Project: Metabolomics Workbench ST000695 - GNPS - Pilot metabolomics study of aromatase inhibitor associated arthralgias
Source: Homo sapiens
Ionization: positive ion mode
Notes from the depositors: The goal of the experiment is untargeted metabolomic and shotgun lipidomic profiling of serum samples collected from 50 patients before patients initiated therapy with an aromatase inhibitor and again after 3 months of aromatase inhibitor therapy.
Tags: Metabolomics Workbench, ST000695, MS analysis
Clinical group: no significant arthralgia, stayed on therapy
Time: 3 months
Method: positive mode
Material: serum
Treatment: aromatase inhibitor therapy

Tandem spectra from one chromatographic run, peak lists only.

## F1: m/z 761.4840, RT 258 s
161.141 2%
179.109 4%
184.072 3%
203.142 2%
219.174 72%
632.333 1%
688.392 4%
744.443 8%
744.474 2%
761.480 100%

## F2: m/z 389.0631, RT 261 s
116.968 29%
134.978 4%
152.989 2%
195.036 100%
371.055 20%
389.068 9%

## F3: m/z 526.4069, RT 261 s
133.065 14%
133.083 2%
177.091 93%
327.185 37%
526.412 100%

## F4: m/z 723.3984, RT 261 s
59.062 13%
219.171 1%
292.234 3%
682.220 11%
723.396 100%

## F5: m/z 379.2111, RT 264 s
109.101 13%
149.021 25%
195.038 15%
214.962 10%
249.084 8%
256.962 11%
258.951 17%
308.218 25%
326.238 39%
344.249 25%
361.160 10%
362.255 100%
362.343 9%
379.216 10%

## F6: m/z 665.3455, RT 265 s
119.089 43%
133.066 50%
209.132 5%
237.165 51%
279.121 31%
411.169 100%
545.280 35%
620.303 18%
665.348 45%

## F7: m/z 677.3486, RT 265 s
59.064 100%
59.072 30%
195.038 33%
616.829 20%
617.441 98%

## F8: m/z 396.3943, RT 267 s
59.063 100%
71.087 3%
101.062 9%
113.134 6%
149.023 38%
249.074 4%
261.147 7%
379.213 30%
396.390 33%

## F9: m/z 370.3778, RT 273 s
59.063 86%
195.032 7%
227.133 9%
296.300 5%
310.180 6%
312.333 7%
324.324 11%
325.327 53%
328.086 8%
335.295 14%
335.330 7%
353.246 15%
353.342 24%
370.383 100%

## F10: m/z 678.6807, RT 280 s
184.076 3%
304.304 3%
305.324 4%
322.322 8%
323.321 4%
338.341 28%
339.345 95%
340.347 100%
341.094 34%
341.354 45%
348.779 2%
605.321 5%
661.417 4%
678.684 86%

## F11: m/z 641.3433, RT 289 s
455.127 3%
456.130 3%
510.190 3%
511.190 10%
512.193 14%
567.253 6%
568.255 14%
623.315 9%
624.320 100%
641.346 16%

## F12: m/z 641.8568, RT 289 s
223.052 2%
280.119 2%
337.185 2%
455.128 3%
456.130 4%
511.192 11%
512.195 15%
567.255 4%
568.257 12%
623.314 3%
624.319 100%

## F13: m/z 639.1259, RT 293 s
223.052 5%
271.206 3%
279.115 5%
280.118 3%
335.177 5%
336.181 5%
453.123 7%
454.127 7%
509.185 20%
510.189 30%
565.247 9%
566.251 27%
621.309 23%
622.312 100%

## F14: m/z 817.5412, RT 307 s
163.112 4%
179.107 15%
219.174 30%
308.125 3%
364.187 6%
470.228 14%
526.294 11%
576.270 3%
582.354 10%
632.331 12%
688.397 38%
744.458 18%
800.521 24%
817.545 100%

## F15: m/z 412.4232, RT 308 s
59.063 100%
100.114 10%
218.021 5%
232.976 6%
292.025 8%
292.997 5%
293.007 6%
352.040 7%
352.050 7%
394.272 6%
395.252 13%
395.270 9%
395.390 8%
412.427 79%

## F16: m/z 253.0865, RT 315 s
59.064 35%
116.968 41%
134.978 4%
152.990 2%
195.037 100%

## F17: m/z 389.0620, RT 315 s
116.968 25%
134.978 3%
152.988 2%
195.036 100%
371.055 21%
389.065 8%

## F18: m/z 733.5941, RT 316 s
184.074 23%
673.349 4%
675.546 100%
733.593 17%

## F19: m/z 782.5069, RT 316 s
184.074 21%
514.421 3%
514.448 6%
599.479 5%
617.416 1%
638.412 4%
638.456 27%
694.505 1%
694.998 3%
697.520 57%
697.568 8%
782.509 100%

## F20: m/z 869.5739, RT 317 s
184.074 21%
675.544 100%
869.579 20%

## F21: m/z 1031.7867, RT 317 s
697.533 30%
698.522 7%
837.473 4%
1031.802 100%

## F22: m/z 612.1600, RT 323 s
207.028 5%
209.009 4%
223.063 28%
265.015 8%
266.994 10%
281.050 78%
297.084 45%
299.062 22%
355.072 100%
357.068 3%
373.077 12%
487.054 7%
487.084 3%
595.137 27%

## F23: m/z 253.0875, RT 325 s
59.063 40%
88.936 3%
116.968 59%
134.978 5%
195.037 100%

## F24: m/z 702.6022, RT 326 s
184.073 100%
185.076 17%
684.549 4%

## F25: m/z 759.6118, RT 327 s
184.073 35%
701.558 100%

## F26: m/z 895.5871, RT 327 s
184.073 17%
701.557 100%
895.587 21%

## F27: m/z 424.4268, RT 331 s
59.063 100%
133.086 2%
149.023 7%
230.248 7%
239.150 10%
241.088 2%
355.260 4%
364.253 4%
379.216 3%
407.335 17%
407.352 5%
424.428 45%

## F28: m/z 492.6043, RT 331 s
141.163 5%
149.020 7%
195.031 5%
251.046 15%
293.235 12%
307.111 35%
307.189 19%
363.174 100%
419.228 35%
429.373 54%
447.347 46%
457.326 7%
475.297 71%
475.334 6%

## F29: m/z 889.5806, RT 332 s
59.060 2%
59.068 1%
60.065 1%
233.158 3%
237.082 4%
237.100 1%
664.476 3%
804.492 2%
829.519 3%
831.522 2%
872.574 1%
889.587 100%

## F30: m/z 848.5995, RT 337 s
184.072 6%
250.256 12%
394.193 6%
488.471 4%
506.491 52%
524.504 7%
751.539 3%
771.518 9%
788.523 21%
789.494 3%
804.557 3%
830.603 43%
831.539 5%
848.597 100%

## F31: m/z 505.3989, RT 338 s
59.063 60%
195.039 1%
311.265 2%
444.971 5%
444.988 5%
505.403 100%

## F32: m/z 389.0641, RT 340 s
116.968 26%
134.979 3%
195.037 100%
371.056 17%
389.066 5%

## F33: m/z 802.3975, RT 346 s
203.143 2%
219.174 100%
220.178 53%
729.464 4%
785.527 27%

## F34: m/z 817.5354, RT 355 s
179.109 7%
184.074 13%
185.080 3%
219.175 30%
470.228 4%
688.392 7%
744.448 10%
744.474 5%
757.563 2%
758.556 20%
759.563 59%
780.544 2%
802.523 2%
817.545 100%

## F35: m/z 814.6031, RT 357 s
184.073 13%
756.553 100%
814.605 17%

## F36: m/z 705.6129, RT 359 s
125.000 2%
184.073 100%
185.076 36%
186.078 15%
687.568 5%
703.315 2%

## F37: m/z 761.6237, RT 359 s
184.073 25%
703.573 100%
761.619 15%

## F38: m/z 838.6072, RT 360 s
184.073 11%
780.553 100%
838.606 16%

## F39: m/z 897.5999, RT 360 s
184.074 16%
703.574 100%
897.603 19%

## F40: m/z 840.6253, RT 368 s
184.073 11%
782.568 100%
840.618 18%

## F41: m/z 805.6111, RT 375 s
146.982 2%
184.073 43%
600.506 3%
621.487 3%
622.488 15%
645.482 3%
745.468 4%
746.474 15%
769.475 2%
782.577 15%
783.574 3%
784.575 3%
787.628 2%
805.615 100%

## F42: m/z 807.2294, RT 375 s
86.098 3%
125.000 5%
184.073 100%
185.077 7%

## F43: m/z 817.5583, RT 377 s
184.073 57%
185.076 6%
550.323 4%
645.481 11%
759.571 61%
769.472 13%
770.467 3%
782.573 5%
783.573 7%
806.567 100%
807.567 36%
808.574 50%
809.582 45%
810.587 27%

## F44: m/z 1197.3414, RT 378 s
184.073 7%
782.569 50%
783.574 10%
804.556 7%
805.547 4%
806.569 100%
807.573 10%
828.553 4%
829.557 4%
1197.341 11%

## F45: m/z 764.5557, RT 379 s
184.073 17%
579.533 11%
623.503 74%
764.546 100%

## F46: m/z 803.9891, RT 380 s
184.073 67%
185.076 6%
496.334 3%
745.487 3%
758.568 49%
782.565 100%
783.570 94%
784.576 31%

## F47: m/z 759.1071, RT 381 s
86.098 4%
125.000 9%
184.073 100%
185.075 7%
496.340 3%
756.132 5%

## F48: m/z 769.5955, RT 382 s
184.073 3%
579.534 11%
580.538 100%
752.552 7%
758.569 12%
760.575 2%
761.573 2%

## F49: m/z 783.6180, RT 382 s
86.098 2%
125.000 5%
184.073 100%
185.077 37%
781.057 11%

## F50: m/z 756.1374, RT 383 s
86.096 5%
184.073 100%

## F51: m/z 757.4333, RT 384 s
184.074 100%
185.079 14%

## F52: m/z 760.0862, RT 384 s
86.098 3%
125.000 6%
184.073 100%
185.076 29%
757.130 4%

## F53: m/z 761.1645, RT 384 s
86.098 2%
125.000 3%
184.074 100%
185.077 28%
186.078 12%
758.140 2%

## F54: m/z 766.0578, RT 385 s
86.101 3%
124.997 3%
184.073 73%
185.078 4%
314.275 4%
579.529 17%
580.535 19%
581.540 3%
624.508 100%
625.507 2%
625.533 3%
756.551 12%
758.560 22%
758.611 3%

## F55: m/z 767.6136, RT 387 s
184.074 27%
185.076 3%
758.568 100%
759.572 86%

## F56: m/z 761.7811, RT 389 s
125.000 2%
184.074 100%
185.077 42%
186.078 32%
187.081 4%
759.134 5%

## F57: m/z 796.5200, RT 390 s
184.073 89%
196.074 9%
579.534 20%
580.537 100%
623.500 3%
737.451 33%
779.559 18%
782.567 4%
784.582 42%
785.585 23%
786.590 9%
790.575 6%
791.568 4%
796.512 66%

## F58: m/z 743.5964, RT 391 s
184.073 26%
575.498 1%
601.522 3%
602.521 29%
725.585 1%
741.245 1%
743.600 100%

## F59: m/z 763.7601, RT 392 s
124.999 8%
184.073 77%
185.077 27%
186.077 30%
187.083 8%
478.316 5%
496.346 4%
502.324 7%
575.491 4%
709.470 5%
746.597 3%
758.569 100%
761.058 4%
761.109 5%

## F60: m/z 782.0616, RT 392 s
125.000 2%
184.074 100%
185.076 2%
598.487 3%
722.474 4%
758.565 7%
759.572 12%
760.576 12%
761.578 7%
780.550 3%

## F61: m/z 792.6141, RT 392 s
184.074 100%
185.076 7%
651.525 3%
758.568 36%
759.571 28%
782.565 37%
783.570 27%
784.581 61%
785.587 29%

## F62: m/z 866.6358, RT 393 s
184.073 10%
808.585 100%
866.632 17%

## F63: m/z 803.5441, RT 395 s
184.073 97%
478.331 24%
502.326 50%
504.347 42%
528.337 19%
601.513 23%
662.433 23%
664.262 12%
758.568 100%
782.566 49%
783.566 22%
784.584 82%
785.588 24%
787.578 12%

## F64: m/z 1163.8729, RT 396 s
184.073 9%
758.567 52%
759.571 26%
760.573 2%
784.583 100%
785.585 53%
786.584 3%

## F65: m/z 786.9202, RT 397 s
125.000 4%
184.073 100%
185.077 44%
186.078 17%
784.064 9%

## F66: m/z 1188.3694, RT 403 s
184.073 11%
758.562 11%
766.574 24%
772.580 28%
773.583 21%
774.587 7%
784.582 100%
785.586 47%
786.590 15%
792.587 15%
808.580 29%
810.597 13%
818.602 6%
1188.354 25%

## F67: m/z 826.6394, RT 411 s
184.073 15%
768.588 100%
826.635 21%

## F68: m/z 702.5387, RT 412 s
184.072 3%
279.268 1%
337.274 10%
338.277 18%
339.281 13%
364.262 6%
365.266 7%
366.268 4%
462.289 1%
559.756 1%
560.513 2%
561.520 43%
684.536 2%
702.536 100%

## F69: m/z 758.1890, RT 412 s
125.000 2%
184.074 100%

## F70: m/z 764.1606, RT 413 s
125.000 4%
184.073 100%
185.077 39%
186.078 29%
187.079 4%
760.576 5%
761.127 3%

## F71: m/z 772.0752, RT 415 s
125.001 3%
184.073 100%
185.076 11%
599.500 4%
600.503 3%
723.493 5%
724.499 4%
760.582 36%
761.587 26%
766.576 5%
772.071 9%

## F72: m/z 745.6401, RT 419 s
184.074 100%
185.077 4%
603.531 5%
604.538 66%

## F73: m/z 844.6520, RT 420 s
184.073 11%
786.600 100%
844.642 22%

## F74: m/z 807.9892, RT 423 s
184.074 48%
185.076 4%
786.601 94%
787.604 100%
788.606 21%

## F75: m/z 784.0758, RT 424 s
125.000 3%
184.073 100%
185.076 7%
760.599 4%
761.590 7%
762.587 9%
763.587 3%
781.138 2%
781.537 4%

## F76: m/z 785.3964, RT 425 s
124.997 3%
184.073 100%
185.076 10%
760.595 5%
761.585 6%
782.567 6%
783.571 6%

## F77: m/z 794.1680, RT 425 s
184.073 98%
185.076 6%
652.533 9%
653.549 23%
758.558 7%
759.567 8%
760.581 100%
783.577 7%
783.615 3%
784.580 63%
786.601 72%
787.602 15%
788.609 6%
789.608 3%

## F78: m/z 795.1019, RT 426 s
184.073 17%
786.597 100%
787.599 3%

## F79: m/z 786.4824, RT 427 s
86.098 5%
125.001 10%
184.073 100%
184.850 6%
184.866 4%
184.963 7%
185.068 7%
185.169 5%
186.195 3%
186.996 3%
502.328 4%
524.371 10%
603.532 4%
784.079 30%

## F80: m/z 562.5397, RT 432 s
89.062 3%
133.085 4%
151.097 2%
177.113 2%
195.123 29%
201.087 2%
264.268 12%
282.276 5%
363.309 7%
377.325 3%
517.463 22%
527.443 13%
545.465 3%
562.543 100%

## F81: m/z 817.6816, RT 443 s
184.074 28%
465.345 6%
758.517 2%
759.638 57%
799.677 3%
815.023 1%
817.678 100%

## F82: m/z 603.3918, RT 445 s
603.263 10%
603.310 100%
603.399 5%
603.455 29%
603.498 5%
603.517 14%
603.552 5%
603.586 10%

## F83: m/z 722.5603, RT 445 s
579.531 11%
580.537 16%
581.540 100%
722.560 58%

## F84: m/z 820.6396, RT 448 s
184.074 31%
762.600 100%

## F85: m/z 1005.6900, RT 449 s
184.073 11%
811.666 100%
1005.696 19%

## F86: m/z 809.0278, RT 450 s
184.074 78%
624.570 11%
625.524 5%
625.571 48%
628.602 7%
748.558 12%
749.499 11%
749.564 70%
762.607 8%
784.600 6%
787.615 5%
788.615 100%
789.621 27%
790.641 19%

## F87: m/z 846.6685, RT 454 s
184.073 10%
788.614 100%
846.658 26%

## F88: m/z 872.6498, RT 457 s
184.073 14%
814.630 100%
872.656 72%

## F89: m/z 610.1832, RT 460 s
221.086 7%
263.237 2%
266.999 7%
281.052 8%
311.259 3%
313.274 26%
326.967 2%
337.274 25%
339.290 7%
355.072 45%
400.987 5%
415.038 4%
575.503 53%
610.186 100%

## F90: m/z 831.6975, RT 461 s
184.074 28%
773.648 52%
831.695 100%

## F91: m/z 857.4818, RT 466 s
184.073 19%
195.036 18%
799.665 100%
857.482 36%
